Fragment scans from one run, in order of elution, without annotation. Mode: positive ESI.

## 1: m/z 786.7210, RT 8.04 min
m/e = 783.7006; 226.9993; 784.7126; 783.6671; 251.1673; 130.0200; 625.6768; 780.3253; 783.7628; 365.2017; 486.3784; 490.5009; 642.5573; 782.7205
Intensity = 999; 896; 825; 769; 563; 507; 500; 500; 500; 492; 468; 468; 468; 468

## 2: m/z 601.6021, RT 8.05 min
m/e = 601.5937; 599.5760; 345.2702; 533.4952; 365.2139; 249.1674; 349.2783; 345.3200; 158.9984; 504.5532; 386.2921; 346.2822; 217.1918; 220.1413
Intensity = 999; 402; 137; 134; 76; 67; 67; 64; 56; 54; 52; 51; 49; 49

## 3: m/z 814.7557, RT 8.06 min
m/e = 814.7466; 812.7563; 159.0018; 786.6965; 811.7255; 514.4238; 109.1283; 185.1719; 810.7397; 226.9998; 618.7395; 534.5070; 790.9487; 276.1935
Intensity = 999; 46; 45; 38; 34; 29; 27; 26; 26; 25; 25; 24; 24; 23

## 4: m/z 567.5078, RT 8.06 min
m/e = 567.5005; 226.9989; 565.5332; 544.5044; 90.9938; 499.4827; 228.0153; 138.9637; 502.4782; 269.2804; 81.9371; 193.1756; 211.1762; 97.1216
Intensity = 999; 335; 301; 124; 98; 87; 86; 80; 77; 75; 74; 74; 71; 70

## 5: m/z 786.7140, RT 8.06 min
m/e = 786.7105; 227.0011; 784.6951; 783.7205; 477.4583; 503.3951; 319.2771; 701.6055; 533.4041; 783.7853; 177.0896; 531.3618; 751.1891; 489.3876
Intensity = 999; 104; 82; 56; 53; 50; 48; 46; 45; 44; 43; 43; 43; 40

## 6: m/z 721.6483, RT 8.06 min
m/e = 721.6415; 719.6595; 718.6688; 719.5643; 437.3037; 463.3452; 375.2771; 125.8289; 415.3219; 659.5853; 534.5009; 284.9504; 399.2899; 191.1566
Intensity = 999; 672; 270; 255; 210; 159; 153; 149; 121; 121; 118; 116; 116; 112

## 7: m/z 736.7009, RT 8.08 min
m/e = 482.4238; 733.7535; 733.6963; 320.3336; 574.6299; 185.0886; 421.3331; 171.1562; 321.3514; 710.2277; 687.6368; 221.1757; 290.1592; 361.2895
Intensity = 999; 790; 701; 656; 634; 596; 574; 514; 514; 484; 470; 455; 447; 447

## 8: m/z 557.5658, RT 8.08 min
m/e = 555.5873; 305.2479; 277.2223; 423.4939; 303.1780; 273.1861; 421.4338; 369.3491; 509.3298; 162.0852; 303.2367; 536.4993; 412.4839; 435.4411
Intensity = 999; 706; 466; 413; 398; 391; 383; 375; 375; 353; 353; 353; 338; 338

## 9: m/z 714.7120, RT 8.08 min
m/e = 262.3206; 534.6287; 263.3259; 280.3362; 516.6119; 135.1464; 535.6390; 109.1267; 623.6344; 711.6859; 227.0075; 251.3161; 649.5956; 348.2772
Intensity = 999; 247; 238; 197; 119; 92; 71; 70; 67; 67; 61; 59; 56; 53

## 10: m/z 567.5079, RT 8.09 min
m/e = 159.0067; 565.5370; 565.5643; 315.2494; 295.0201; 565.5530; 544.5284; 227.0117; 177.1739; 266.0286; 560.9500; 407.6756; 437.4686; 233.1732
Intensity = 999; 953; 938; 908; 840; 840; 825; 772; 477; 424; 416; 401; 401; 393

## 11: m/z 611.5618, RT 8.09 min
m/e = 609.2433; 609.5774; 608.9084; 608.6593; 609.3337; 359.3151; 609.9231; 604.6400; 609.4810; 411.4776; 432.7231; 545.1522; 475.4443; 571.3741
Intensity = 999; 795; 670; 292; 273; 227; 227; 223; 210; 200; 200; 194; 191; 187

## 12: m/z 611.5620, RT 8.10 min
m/e = 609.2162; 609.5408; 608.8774; 608.5610; 544.5184; 135.1462; 609.5870; 359.2480; 227.1387; 583.3884; 299.2267; 369.3538; 604.3081; 609.8801
Intensity = 999; 647; 411; 272; 228; 180; 177; 174; 165; 165; 163; 163; 163; 163

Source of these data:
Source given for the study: LapTop
Instrument: maXis
Study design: 47 runs from 96-well plate positions, measured on a maXis instrument.
Data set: LapTop v2
